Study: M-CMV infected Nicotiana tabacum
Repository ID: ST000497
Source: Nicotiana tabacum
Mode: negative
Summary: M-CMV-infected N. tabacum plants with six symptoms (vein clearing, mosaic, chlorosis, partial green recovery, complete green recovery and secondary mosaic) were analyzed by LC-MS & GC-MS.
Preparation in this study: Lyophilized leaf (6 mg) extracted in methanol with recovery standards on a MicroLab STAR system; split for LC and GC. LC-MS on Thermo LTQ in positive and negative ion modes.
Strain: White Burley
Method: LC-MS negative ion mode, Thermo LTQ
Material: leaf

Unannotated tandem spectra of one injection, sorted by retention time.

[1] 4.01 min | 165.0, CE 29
60.8:9 73.9:13 74.7:8 83.8:9 86.9:15 92.9:46 99.8:22 100.9:30 101.8:10 119.8:7 120.9:43 131.9:8 132.9:69 133.9:11 135.1:5 135.9:15 136.9:37 146.9:35 147.8:6 148.8:100 150.0:16 165.0:40

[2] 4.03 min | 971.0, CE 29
427.0:22 460.2:27 486.0:17 517.4:21 518.3:18 813.3:16 815.4:41 834.7:16 865.5:9 879.6:17 893.2:31 908.7:57 926.2:89 933.4:40 937.1:72 938.7:10 939.4:99 948.0:100 951.4:23 952.4:58 953.9:47

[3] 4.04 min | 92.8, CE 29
61.0:1 61.9:1 92.8:100

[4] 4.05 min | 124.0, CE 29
61.7:85 78.7:11 79.7:84 80.9:3 90.8:10 91.8:4 96.8:4 103.8:2 105.0:7 123.9:100

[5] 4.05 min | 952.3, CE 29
382.1:4 459.2:8 510.4:8 606.4:28 664.6:8 745.5:9 750.5:3 772.3:2 779.6:3 800.6:6 802.5:2 818.1:5 857.9:100 858.8:21 863.7:20 874.3:10 907.2:12 908.1:15 915.0:5 919.3:9 920.6:54 934.9:6

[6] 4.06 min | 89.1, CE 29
74.9:1 88.8:100

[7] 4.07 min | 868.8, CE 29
458.9:40 593.5:50 680.9:38 687.1:30 707.6:44 721.4:34 746.5:63 747.5:44 803.4:61 805.4:57 806.8:35 807.8:32 808.7:31 824.5:36 825.4:45 835.2:90 836.8:88 838.3:33 849.6:100 850.3:90 851.4:42 859.8:70

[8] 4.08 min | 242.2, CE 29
181.0:63 182.1:8 224.3:5 225.2:100 226.2:13

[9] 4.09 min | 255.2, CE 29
92.7:12 96.9:10 171.2:6 186.1:6 192.1:16 194.2:7 195.3:5 209.2:13 210.4:22 211.1:65 212.3:9 222.1:5 224.0:6 225.5:8 227.6:25 235.9:8 237.1:72 238.2:18 239.9:29 240.7:12 249.1:34 255.4:100

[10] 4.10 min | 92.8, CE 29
60.9:1 73.0:1 74.0:1 92.8:100

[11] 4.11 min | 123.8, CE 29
59.9:5 61.8:100 79.6:80 90.8:19 92.0:4 92.8:2 95.9:8 103.7:3 104.9:10 123.8:95

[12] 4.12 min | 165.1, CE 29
60.8:12 73.7:20 74.7:20 86.9:36 88.9:12 91.8:13 92.8:63 100.1:27 100.8:47 101.7:25 102.8:21 118.9:12 121.0:63 132.8:87 133.9:45 136.0:27 136.9:84 147.0:51 148.1:16 148.8:100 150.0:13 165.0:46
